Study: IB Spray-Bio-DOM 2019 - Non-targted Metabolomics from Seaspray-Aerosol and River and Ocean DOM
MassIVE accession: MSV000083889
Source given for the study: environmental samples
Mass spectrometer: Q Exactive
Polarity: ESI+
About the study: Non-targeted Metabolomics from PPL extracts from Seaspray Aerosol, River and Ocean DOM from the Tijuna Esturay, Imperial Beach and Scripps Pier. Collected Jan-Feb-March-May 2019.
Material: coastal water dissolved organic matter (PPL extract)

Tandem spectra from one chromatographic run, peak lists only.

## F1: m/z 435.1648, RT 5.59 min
s (above 50% of base peak)	435.162
m (10-50%)	83.049,95.049,107.086,109.065,119.086,133.101,135.081,143.086,145.101,161.096,173.096,177.091,183.117,199.112,225.128,239.107,241.123,253.123,255.139,269.118,279.138,281.154,283.133,311.129,311.164,325.143,343.156,353.139,353.176,371.146,371.190,389.161,399.143,399.188,417.150

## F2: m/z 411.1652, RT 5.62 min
s (above 50% of base peak)	241.124,301.144,329.138,347.149,375.139,393.151,411.162
m (10-50%)	83.049,109.065,119.086,123.080,133.101,159.118,173.096,175.075,177.091,189.091,199.112,213.128,227.108,231.101,243.139,245.117,255.139,259.097,269.118,273.113,283.134,287.128,315.123,329.175,333.135,347.186,365.160,375.186,376.142

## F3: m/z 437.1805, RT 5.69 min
s (above 50% of base peak)	419.169,437.186
m (10-50%)	95.049,105.070,109.065,119.086,123.081,135.081,145.101,157.101,164.071,175.076,189.091,203.107,215.107,225.128,229.122,239.108,253.124,267.138,271.133,281.117,295.133,299.130,313.144,327.160,331.155,341.139,345.170,355.154,359.150,373.164,377.160,383.145,391.179,401.158

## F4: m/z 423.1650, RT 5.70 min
s (above 50% of base peak)	423.162
m (10-50%)	107.086,109.065,145.101,147.080,157.102,159.081,171.117,189.091,203.107,211.112,229.123,243.138,253.124,267.138,271.133,281.118,285.113,297.149,299.128,313.143,317.139,327.122,327.159,331.155,341.138,341.175,345.134,359.149,359.184,363.144,377.160,387.136,387.187,405.146,405.203

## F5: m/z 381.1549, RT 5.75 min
s (above 50% of base peak)	317.139,335.150,345.171,363.144,363.182,381.149
m (10-50%)	107.086,109.065,119.086,145.102,157.101,171.117,173.097,175.112,187.112,189.091,215.107,229.123,243.101,243.139,257.118,257.154,271.133,271.169,275.128,285.118,285.144,289.145,299.128,299.165,303.123,317.175,321.134,327.160,345.133,349.129

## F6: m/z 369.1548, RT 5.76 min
s (above 50% of base peak)	217.123,231.102,231.138,245.118,259.133,273.112,277.143,287.128,291.123,305.139,323.150,333.133,333.171,351.145
m (10-50%)	83.049,109.065,119.085,133.101,145.102,147.081,157.101,161.097,173.096,175.112,177.091,185.096,187.112,189.091,199.112,203.106,227.107,263.128,287.164,309.132,315.159,319.118

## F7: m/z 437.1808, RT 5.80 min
s (above 50% of base peak)	373.165,401.159,419.168,437.185
m (10-50%)	83.049,93.070,95.049,105.070,109.065,119.086,135.080,151.076,171.117,177.091,199.112,215.107,229.123,239.107,253.124,257.118,267.139,271.133,281.118,281.155,295.132,299.128,309.149,311.166,313.144,327.161,331.154,341.139,345.171,355.154,359.150,391.178

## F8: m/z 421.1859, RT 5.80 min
s (above 50% of base peak)	357.170,421.189
m (10-50%)	81.070,83.049,93.070,105.070,107.086,109.065,119.086,121.065,157.102,171.117,173.097,209.132,215.107,227.107,255.138,269.118,269.152,283.133,297.150,311.165,315.122,315.160,325.144,329.140,329.176,339.160,343.156,357.134,367.154,375.139,375.184,385.165,403.137,403.180

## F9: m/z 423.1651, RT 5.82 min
s (above 50% of base peak)	423.160
m (10-50%)	83.049,107.086,109.065,157.101,173.096,189.091,201.091,215.107,225.127,229.122,239.144,241.123,253.123,257.118,267.139,271.134,281.118,299.129,313.144,317.138,327.123,327.160,331.155,341.138,341.175,345.133,359.146,359.187,363.143,369.167,377.159,387.137,387.189,405.147,405.203

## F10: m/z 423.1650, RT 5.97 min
s (above 50% of base peak)	95.049,109.065,119.086,135.081,145.102,157.101,171.117,187.112,211.113,215.107,217.123,227.108,229.162,257.118,271.134,285.113,285.149,299.128,299.165,313.144,317.139,327.159,331.154,341.176,345.134,359.147,359.190,377.157,387.134,387.185,405.145,405.200
m (10-50%)	107.086,177.092,295.134,341.139

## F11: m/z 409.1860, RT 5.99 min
s (above 50% of base peak)	285.150,327.161,331.156,345.171,373.166,391.178,409.192
m (10-50%)	83.049,95.049,107.085,109.065,119.086,121.101,123.080,151.076,157.102,159.117,161.096,171.117,173.096,183.117,203.108,211.113,225.127,227.107,239.143,243.101,243.137,257.155,271.134,299.165,303.162,313.145,317.144,345.135,363.184

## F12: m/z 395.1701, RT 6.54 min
s (above 50% of base peak)	377.157,395.167
m (10-50%)	81.070,107.086,109.065,119.086,133.101,149.096,161.096,171.117,173.097,173.133,185.096,187.113,203.107,215.108,229.122,243.138,253.123,257.118,271.133,271.169,285.149,289.143,299.128,303.160,313.144,317.139,331.154,331.192,345.134,349.166,359.148,359.184,363.142,377.205

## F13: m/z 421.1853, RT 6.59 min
s (above 50% of base peak)	421.189
m (10-50%)	95.049,95.086,97.065,105.070,109.065,109.101,119.086,121.101,123.080,137.059,149.096,157.101,161.096,189.091,213.128,237.128,241.122,255.138,269.118,269.153,283.133,297.148,311.164,315.160,325.143,329.174,339.158,343.154,357.169,357.207,361.164,375.182,385.162,389.159,403.175

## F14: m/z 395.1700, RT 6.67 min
s (above 50% of base peak)	377.157,395.168
m (10-50%)	93.070,95.086,105.070,107.086,109.065,119.086,133.101,135.080,145.101,157.101,159.117,171.117,173.097,187.111,189.091,215.107,225.128,229.123,243.139,257.117,257.154,271.133,285.149,289.144,299.128,299.165,313.143,317.139,331.154,331.191,345.134,349.163,359.185,377.204

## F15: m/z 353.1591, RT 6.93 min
s (above 50% of base peak)	353.157
m (10-50%)	95.086,107.085,109.065,119.085,121.065,121.101,133.101,159.117,161.096,171.116,173.096,173.132,187.112,201.127,203.106,205.122,215.107,229.122,233.117,243.101,243.138,247.133,257.117,261.148,271.135,271.168,275.128,289.143,289.180,303.122,307.153,317.174,321.134,335.149,335.186

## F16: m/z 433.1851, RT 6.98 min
s (above 50% of base peak)	433.186
m (10-50%)	93.070,95.085,105.070,107.086,109.065,109.101,119.086,121.101,123.080,133.101,135.080,145.102,159.080,159.117,161.096,171.118,189.091,211.111,223.112,239.106,267.138,351.159,355.155,369.169,369.207,397.202,401.158,415.169
w (below 10%)	95.049,147.117,189.127,229.123,281.118,309.148,387.181

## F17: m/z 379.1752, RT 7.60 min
s (above 50% of base peak)	379.173
m (10-50%)	81.070,95.086,105.070,107.086,115.075,121.065,145.101,157.101,161.096,171.117,185.096,187.112,199.111,213.128,227.107,231.139,241.122,255.138,259.133,265.082,269.154,273.150,283.133,301.144,301.180,315.160,315.197,319.154,329.138,333.171,343.156,343.191,347.149,361.163,361.196

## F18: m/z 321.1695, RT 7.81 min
s (above 50% of base peak)	321.168
m (10-50%)	91.054,145.101,173.132,215.143,243.139,257.154,261.150,275.164,285.148,303.159
w (below 10%)	92.057,95.086,105.070,107.086,109.065,109.101,119.086,133.101,135.080,157.101,159.117,161.096,171.116,173.096,175.112,183.116,187.112,197.132,201.128,229.122,229.159,229.235,285.185,289.143,303.195

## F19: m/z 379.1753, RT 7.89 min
s (above 50% of base peak)	379.172
m (10-50%)	81.070,95.049,95.086,105.070,107.086,109.065,109.101,119.086,121.101,133.101,145.102,157.102,159.117,171.117,185.133,187.111,197.132,199.112,203.107,213.128,241.123,255.138,273.148,283.134,287.130,287.165,301.143,315.159,315.195,319.153,333.169,343.154,343.190,361.164,361.202

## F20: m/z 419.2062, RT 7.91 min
s (above 50% of base peak)	81.070,95.085,105.070,107.086,109.065,119.086,121.101,131.118,135.081,143.086,147.081,149.097,157.101,159.117,171.117,187.112,227.107,295.170,323.165,355.191,383.183,401.197
m (10-50%)	83.049,93.070,95.049,97.065,123.081,145.101,161.097,203.105,227.144,313.179,341.176,373.200,383.225,387.141

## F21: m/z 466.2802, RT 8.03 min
s (above 50% of base peak)	448.270,466.283
m (10-50%)	84.045,85.065,95.086,102.055,234.150,385.202,399.180
w (below 10%)	81.070,95.049,97.065,99.044,107.085,109.065,121.101,124.076,133.101,137.060,142.087,149.096,159.117,163.076,165.092,171.118,177.092,183.117,197.133,281.155,353.177,367.188,371.147,413.192,425.155,431.204,449.219

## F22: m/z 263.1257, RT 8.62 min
s (above 50% of base peak)	263.126
m (10-50%)	203.107,245.116,245.153
w (below 10%)	81.070,95.086,105.070,107.086,109.101,119.086,121.101,123.081,133.101,143.086,145.101,147.080,147.117,149.096,157.101,159.117,161.096,171.117,173.133,175.075,175.112,185.096,185.132,189.091,189.127,199.148,203.070,203.143,217.122,217.158,231.102,231.139

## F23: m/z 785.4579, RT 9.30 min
s (above 50% of base peak)	785.461
m (10-50%)	707.428,725.439
w (below 10%)	103.960,173.131,176.023,183.163,486.140,507.945,629.959,671.408,767.452

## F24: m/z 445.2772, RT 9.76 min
s (above 50% of base peak)	445.277
w (below 10%)	79.054,81.070,83.049,83.086,91.054,93.070,95.086,97.065,105.070,107.086,109.101,111.081,119.086,121.101,123.081,123.117,125.096,131.086,133.101,135.081,143.086,145.102,147.117,155.086,157.102,159.116,161.097,161.133,163.112,173.096,175.112,201.128,259.133,265.159,413.192

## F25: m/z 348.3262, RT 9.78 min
s (above 50% of base peak)	348.329
m (10-50%)	91.054,211.206,256.264
w (below 10%)	81.070,83.086,95.085,97.101,136.112,155.143,240.269,312.327

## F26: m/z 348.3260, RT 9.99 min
s (above 50% of base peak)	348.329
m (10-50%)	91.054,136.112,211.206
w (below 10%)	81.070,83.086,95.085,97.101,109.101,111.117,186.222,240.269,256.263,312.326

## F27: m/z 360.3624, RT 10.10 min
s (above 50% of base peak)	91.054,360.367
m (10-50%)	268.300,304.116,324.363

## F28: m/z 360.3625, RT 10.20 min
s (above 50% of base peak)	360.366
m (10-50%)	91.054,268.300
w (below 10%)	324.363

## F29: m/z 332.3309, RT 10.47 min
s (above 50% of base peak)	91.054,296.331
m (10-50%)	240.269

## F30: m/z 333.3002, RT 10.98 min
s (above 50% of base peak)	89.060,151.097
m (10-50%)	85.101,91.054,133.086,297.335
w (below 10%)	92.058,93.070,95.086,107.070,109.101,122.979,241.273,301.180,301.216
